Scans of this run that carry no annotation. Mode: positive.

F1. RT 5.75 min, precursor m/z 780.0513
mz 125.000 intens 2
mz 184.073 intens 100
mz 574.494 intens 2
mz 596.475 intens 7
mz 597.482 intens 2
mz 720.470 intens 8
mz 721.471 intens 3
mz 756.557 intens 4
mz 757.561 intens 3
mz 778.065 intens 5
mz 778.539 intens 5
mz 780.048 intens 3

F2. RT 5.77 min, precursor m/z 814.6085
mz 184.073 intens 11
mz 756.556 intens 100
mz 814.603 intens 27

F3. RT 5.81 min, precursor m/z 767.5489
mz 184.074 intens 11
mz 194.055 intens 2
mz 574.495 intens 2
mz 595.475 intens 5
mz 598.489 intens 2
mz 625.536 intens 2
mz 626.526 intens 17
mz 714.522 intens 2
mz 719.468 intens 8
mz 726.555 intens 3
mz 756.552 intens 72
mz 757.577 intens 2
mz 759.573 intens 2
mz 767.545 intens 100

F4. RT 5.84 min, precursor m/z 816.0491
mz 184.073 intens 26
mz 619.469 intens 4
mz 743.466 intens 4
mz 756.556 intens 8
mz 757.560 intens 100
mz 758.561 intens 16
mz 778.542 intens 4
mz 779.542 intens 5
mz 802.541 intens 33
mz 803.548 intens 23
mz 806.573 intens 35
mz 807.577 intens 55
mz 808.578 intens 29
mz 816.046 intens 23

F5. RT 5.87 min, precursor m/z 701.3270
mz 125.001 intens 4
mz 184.074 intens 100
mz 222.795 intens 5
mz 222.905 intens 7
mz 227.188 intens 14
mz 249.268 intens 4
mz 249.829 intens 4
mz 531.399 intens 5
mz 549.390 intens 22
mz 550.426 intens 3
mz 684.473 intens 35
mz 684.518 intens 12

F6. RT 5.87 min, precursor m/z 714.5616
mz 184.073 intens 35
mz 219.177 intens 2
mz 542.493 intens 14
mz 573.490 intens 37
mz 602.314 intens 3
mz 666.484 intens 28
mz 703.571 intens 100

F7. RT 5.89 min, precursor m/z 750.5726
mz 184.074 intens 15
mz 478.327 intens 1
mz 561.500 intens 1
mz 609.493 intens 3
mz 703.579 intens 11
mz 722.548 intens 1
mz 722.582 intens 1
mz 723.049 intens 1
mz 723.072 intens 1
mz 733.544 intens 1
mz 750.566 intens 100

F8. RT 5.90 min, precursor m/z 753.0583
mz 184.075 intens 57
mz 542.490 intens 7
mz 619.474 intens 19
mz 666.481 intens 33
mz 703.579 intens 75
mz 704.589 intens 11
mz 705.569 intens 8
mz 706.542 intens 23
mz 725.562 intens 100
mz 726.568 intens 28
mz 743.447 intens 8
mz 743.476 intens 8
mz 744.557 intens 7
mz 753.068 intens 12

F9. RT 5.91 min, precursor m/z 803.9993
mz 146.981 intens 2
mz 184.073 intens 69
mz 185.076 intens 6
mz 599.504 intens 5
mz 620.477 intens 4
mz 621.486 intens 27
mz 745.481 intens 35
mz 745.558 intens 18
mz 778.542 intens 6
mz 779.555 intens 4
mz 782.573 intens 84
mz 783.576 intens 100
mz 784.577 intens 38

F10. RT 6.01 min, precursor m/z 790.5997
mz 184.073 intens 65
mz 369.352 intens 34
mz 404.390 intens 14
mz 579.528 intens 4
mz 601.523 intens 2
mz 607.477 intens 5
mz 649.512 intens 14
mz 731.464 intens 5
mz 732.555 intens 100
mz 788.052 intens 2

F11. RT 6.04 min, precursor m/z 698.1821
mz 264.269 intens 7
mz 518.492 intens 6
mz 520.512 intens 2
mz 521.139 intens 10
mz 594.170 intens 20
mz 638.158 intens 100
mz 656.169 intens 9
mz 681.467 intens 4
mz 698.185 intens 60

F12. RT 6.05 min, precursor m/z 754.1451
mz 146.981 intens 12
mz 549.489 intens 26
mz 571.469 intens 75
mz 695.465 intens 100

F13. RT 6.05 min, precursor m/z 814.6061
mz 184.073 intens 35
mz 673.521 intens 5
mz 754.540 intens 4
mz 756.556 intens 100
mz 806.575 intens 2

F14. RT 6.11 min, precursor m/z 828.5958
mz 146.981 intens 3
mz 623.504 intens 10
mz 645.487 intens 77
mz 769.481 intens 100
mz 825.909 intens 3

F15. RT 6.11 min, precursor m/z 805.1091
mz 125.003 intens 8
mz 184.073 intens 100
mz 185.080 intens 4
mz 622.521 intens 6
mz 783.581 intens 3
mz 784.609 intens 9
mz 785.554 intens 7

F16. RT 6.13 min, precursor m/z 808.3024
mz 86.097 intens 3
mz 125.000 intens 8
mz 184.073 intens 100
mz 185.076 intens 40
mz 186.077 intens 18
mz 806.002 intens 10

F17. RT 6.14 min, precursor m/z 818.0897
mz 184.073 intens 25
mz 185.077 intens 2
mz 550.337 intens 2
mz 645.485 intens 19
mz 646.493 intens 12
mz 769.477 intens 21
mz 770.484 intens 15
mz 806.572 intens 100
mz 807.578 intens 94
mz 808.582 intens 8

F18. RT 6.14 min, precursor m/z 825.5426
mz 184.075 intens 1
mz 478.329 intens 11
mz 514.297 intens 1
mz 550.333 intens 11
mz 551.326 intens 1
mz 623.509 intens 4
mz 661.427 intens 1
mz 697.423 intens 4
mz 697.931 intens 1
mz 785.454 intens 2
mz 806.570 intens 3
mz 807.563 intens 1
mz 822.911 intens 1
mz 825.547 intens 100

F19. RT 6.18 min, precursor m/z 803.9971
mz 184.073 intens 48
mz 185.076 intens 5
mz 621.486 intens 18
mz 745.479 intens 18
mz 758.569 intens 11
mz 782.570 intens 87
mz 783.575 intens 100
mz 784.574 intens 41

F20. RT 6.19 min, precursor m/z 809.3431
mz 184.073 intens 100
mz 185.076 intens 30
mz 186.077 intens 16
mz 807.003 intens 5

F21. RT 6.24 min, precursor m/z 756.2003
mz 125.002 intens 5
mz 184.074 intens 100
mz 185.070 intens 5
mz 615.547 intens 6

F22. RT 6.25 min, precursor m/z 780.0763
mz 184.073 intens 43
mz 185.075 intens 5
mz 575.504 intens 3
mz 597.490 intens 10
mz 721.478 intens 15
mz 758.570 intens 64
mz 759.577 intens 100
mz 760.578 intens 48

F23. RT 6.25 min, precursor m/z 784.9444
mz 86.097 intens 2
mz 124.999 intens 5
mz 184.073 intens 100
mz 185.076 intens 45
mz 186.077 intens 20
mz 782.075 intens 8

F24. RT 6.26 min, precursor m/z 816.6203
mz 184.072 intens 13
mz 758.572 intens 100
mz 782.575 intens 2
mz 816.622 intens 23

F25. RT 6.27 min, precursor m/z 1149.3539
mz 184.073 intens 8
mz 721.483 intens 2
mz 722.480 intens 2
mz 758.573 intens 100
mz 759.578 intens 22
mz 760.571 intens 4
mz 780.554 intens 29
mz 781.557 intens 25
mz 782.569 intens 52
mz 1149.342 intens 14

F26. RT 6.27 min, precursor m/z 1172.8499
mz 184.074 intens 13
mz 721.484 intens 5
mz 745.492 intens 14
mz 758.566 intens 37
mz 759.586 intens 12
mz 780.558 intens 63
mz 781.562 intens 32
mz 782.567 intens 89
mz 783.587 intens 26
mz 804.554 intens 100
mz 805.550 intens 40
mz 805.586 intens 9
mz 828.537 intens 7
mz 1172.846 intens 59

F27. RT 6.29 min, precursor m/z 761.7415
mz 124.999 intens 4
mz 184.073 intens 100
mz 185.076 intens 57
mz 186.078 intens 45
mz 187.080 intens 7
mz 759.152 intens 9

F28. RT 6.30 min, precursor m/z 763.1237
mz 124.999 intens 4
mz 184.073 intens 100
mz 185.076 intens 37
mz 186.078 intens 42
mz 187.082 intens 10
mz 761.589 intens 4

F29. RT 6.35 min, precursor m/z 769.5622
mz 184.073 intens 10
mz 194.057 intens 5
mz 575.509 intens 1
mz 576.507 intens 4
mz 586.484 intens 1
mz 597.487 intens 4
mz 599.504 intens 1
mz 600.509 intens 10
mz 628.529 intens 1
mz 710.478 intens 1
mz 721.478 intens 4
mz 758.573 intens 37
mz 759.583 intens 1
mz 769.567 intens 100

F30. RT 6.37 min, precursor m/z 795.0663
mz 184.073 intens 60
mz 747.493 intens 12
mz 758.572 intens 41
mz 759.578 intens 39
mz 780.553 intens 54
mz 781.559 intens 50
mz 782.571 intens 26
mz 783.573 intens 21
mz 784.585 intens 100
mz 785.589 intens 84
mz 786.596 intens 73
mz 787.599 intens 48
mz 788.606 intens 16
mz 795.066 intens 35

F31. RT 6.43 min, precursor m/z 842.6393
mz 184.073 intens 11
mz 784.587 intens 100
mz 842.635 intens 38

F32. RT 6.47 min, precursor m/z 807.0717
mz 146.981 intens 11
mz 184.073 intens 84
mz 185.075 intens 5
mz 601.520 intens 17
mz 602.526 intens 9
mz 623.503 intens 95
mz 624.502 intens 53
mz 747.497 intens 100
mz 748.490 intens 70
mz 784.588 intens 12
mz 785.593 intens 15
mz 786.602 intens 9
mz 807.071 intens 25

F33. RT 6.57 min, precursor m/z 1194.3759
mz 184.070 intens 13
mz 734.574 intens 41
mz 735.578 intens 15
mz 756.560 intens 14
mz 772.583 intens 29
mz 784.589 intens 29
mz 794.567 intens 15
mz 796.568 intens 12
mz 806.567 intens 32
mz 808.583 intens 15
mz 810.598 intens 100
mz 811.605 intens 21
mz 832.576 intens 35
mz 833.580 intens 10

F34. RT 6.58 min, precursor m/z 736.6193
mz 125.000 intens 4
mz 184.073 intens 100
mz 185.076 intens 49
mz 186.078 intens 23
mz 734.222 intens 8

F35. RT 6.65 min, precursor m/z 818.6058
mz 184.073 intens 22
mz 760.588 intens 100
mz 818.613 intens 98

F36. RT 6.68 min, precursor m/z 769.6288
mz 184.073 intens 46
mz 185.076 intens 6
mz 628.536 intens 2
mz 760.587 intens 100
mz 761.591 intens 92
mz 762.593 intens 4

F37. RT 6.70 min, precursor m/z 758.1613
mz 184.074 intens 100
mz 185.077 intens 3

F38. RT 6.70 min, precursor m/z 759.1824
mz 125.001 intens 2
mz 184.073 intens 100
mz 185.076 intens 16

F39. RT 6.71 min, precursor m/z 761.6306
mz 86.097 intens 5
mz 125.000 intens 12
mz 166.062 intens 2
mz 184.072 intens 100
mz 184.857 intens 8
mz 184.964 intens 4
mz 185.074 intens 40
mz 496.341 intens 4
mz 497.344 intens 6
mz 505.349 intens 3
mz 578.525 intens 3
mz 759.165 intens 25

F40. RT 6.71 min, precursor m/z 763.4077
mz 125.000 intens 4
mz 184.073 intens 100
mz 185.076 intens 49
mz 186.078 intens 36
mz 187.081 intens 5
mz 761.163 intens 7

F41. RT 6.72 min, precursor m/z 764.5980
mz 184.074 intens 11
mz 185.077 intens 6
mz 186.078 intens 6
mz 187.081 intens 1
mz 579.538 intens 21
mz 762.165 intens 1
mz 764.600 intens 100

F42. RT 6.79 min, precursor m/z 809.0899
mz 184.073 intens 100
mz 603.536 intens 32
mz 625.524 intens 85
mz 626.520 intens 46
mz 749.508 intens 85
mz 750.510 intens 53
mz 760.584 intens 46
mz 761.591 intens 46
mz 782.569 intens 46
mz 783.574 intens 35
mz 786.603 intens 57
mz 787.609 intens 26
mz 788.602 intens 21
mz 809.085 intens 34

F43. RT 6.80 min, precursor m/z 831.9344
mz 184.073 intens 36
mz 185.077 intens 4
mz 627.540 intens 3
mz 649.517 intens 36
mz 773.512 intens 38
mz 786.608 intens 9
mz 810.601 intens 89
mz 811.607 intens 100
mz 812.615 intens 15

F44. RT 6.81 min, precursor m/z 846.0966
mz 184.072 intens 18
mz 185.075 intens 3
mz 773.512 intens 4
mz 786.604 intens 21
mz 787.608 intens 100
mz 788.607 intens 26
mz 810.585 intens 2
mz 833.578 intens 6
mz 834.573 intens 5
mz 834.602 intens 3
mz 835.569 intens 2
mz 835.616 intens 8

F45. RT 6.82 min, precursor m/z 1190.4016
mz 184.076 intens 11
mz 760.586 intens 55
mz 761.584 intens 12
mz 782.569 intens 13
mz 786.599 intens 61
mz 808.566 intens 28
mz 808.595 intens 56
mz 809.568 intens 10
mz 810.598 intens 100
mz 811.601 intens 13
mz 832.580 intens 13
mz 833.580 intens 8
mz 834.598 intens 10
mz 1190.387 intens 53

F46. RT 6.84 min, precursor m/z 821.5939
mz 184.072 intens 21
mz 649.513 intens 11
mz 652.547 intens 3
mz 773.509 intens 12
mz 808.601 intens 4
mz 810.603 intens 100
mz 811.608 intens 7
mz 812.609 intens 2

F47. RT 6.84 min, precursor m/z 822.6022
mz 184.073 intens 19
mz 185.080 intens 1
mz 649.536 intens 2
mz 650.513 intens 1
mz 650.529 intens 2
mz 651.516 intens 1
mz 773.520 intens 2
mz 774.514 intens 4
mz 775.507 intens 1
mz 786.610 intens 1
mz 810.598 intens 13
mz 811.609 intens 29
mz 812.608 intens 13
mz 822.607 intens 100

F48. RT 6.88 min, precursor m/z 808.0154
mz 184.073 intens 38
mz 185.076 intens 3
mz 603.535 intens 3
mz 625.520 intens 12
mz 749.515 intens 17
mz 786.602 intens 84
mz 787.606 intens 100
mz 788.607 intens 31

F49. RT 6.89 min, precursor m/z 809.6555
mz 146.981 intens 5
mz 184.073 intens 100
mz 604.538 intens 10
mz 625.518 intens 11
mz 626.520 intens 43
mz 649.517 intens 5
mz 749.513 intens 12
mz 750.513 intens 63
mz 773.513 intens 7
mz 786.603 intens 49
mz 787.611 intens 5
mz 807.026 intens 4

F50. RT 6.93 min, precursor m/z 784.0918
mz 125.001 intens 2
mz 184.072 intens 100
mz 185.078 intens 6
mz 758.577 intens 3
mz 759.560 intens 3
mz 760.594 intens 2
mz 761.598 intens 2
mz 764.623 intens 3
mz 780.546 intens 3
mz 781.541 intens 3
mz 782.571 intens 4

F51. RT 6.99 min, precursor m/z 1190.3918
mz 760.596 intens 6
mz 774.581 intens 4
mz 774.612 intens 8
mz 786.604 intens 63
mz 787.611 intens 10
mz 796.584 intens 12
mz 797.599 intens 4
mz 808.586 intens 74
mz 809.596 intens 13
mz 810.582 intens 5
mz 812.622 intens 5
mz 832.586 intens 5
mz 834.590 intens 6
mz 1190.377 intens 100

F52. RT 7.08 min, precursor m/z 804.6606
mz 184.073 intens 13
mz 621.486 intens 2
mz 635.550 intens 2
mz 746.605 intens 100

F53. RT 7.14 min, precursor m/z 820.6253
mz 184.073 intens 19
mz 762.604 intens 84
mz 820.629 intens 100

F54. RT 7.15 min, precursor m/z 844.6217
mz 184.073 intens 9
mz 661.556 intens 2
mz 725.509 intens 1
mz 784.586 intens 22
mz 785.547 intens 7
mz 786.606 intens 44
mz 787.607 intens 1
mz 788.609 intens 8
mz 844.629 intens 100

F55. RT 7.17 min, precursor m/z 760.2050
mz 124.999 intens 2
mz 184.073 intens 100
mz 185.076 intens 7

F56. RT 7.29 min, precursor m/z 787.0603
mz 124.999 intens 3
mz 184.073 intens 100
mz 185.076 intens 18
mz 768.644 intens 7
mz 784.148 intens 3

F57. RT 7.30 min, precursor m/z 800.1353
mz 146.982 intens 2
mz 184.073 intens 39
mz 185.075 intens 2
mz 605.549 intens 5
mz 627.535 intens 6
mz 628.539 intens 7
mz 751.530 intens 14
mz 752.517 intens 5
mz 752.548 intens 3
mz 757.511 intens 2
mz 788.619 intens 100
mz 789.622 intens 88

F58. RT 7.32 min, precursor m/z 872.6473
mz 184.072 intens 11
mz 785.654 intens 6
mz 789.621 intens 12
mz 814.633 intens 100

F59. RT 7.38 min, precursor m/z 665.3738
mz 159.079 intens 4
mz 215.142 intens 7
mz 259.075 intens 4
mz 271.204 intens 6
mz 279.114 intens 5
mz 335.180 intens 5
mz 361.098 intens 4
mz 417.158 intens 3
mz 511.200 intens 8
mz 549.248 intens 5
mz 567.266 intens 38
mz 605.320 intens 23
mz 623.322 intens 100
mz 665.378 intens 36

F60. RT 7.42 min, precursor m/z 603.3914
mz 264.272 intens 100
mz 265.268 intens 79
mz 265.290 intens 26
mz 282.282 intens 5

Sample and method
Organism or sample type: Mus musculus
Material: plasma
Strain: C57BL/6
Time: 24 weeks of age
Treatment: high-fat diet, diet reversed to control
Dataset: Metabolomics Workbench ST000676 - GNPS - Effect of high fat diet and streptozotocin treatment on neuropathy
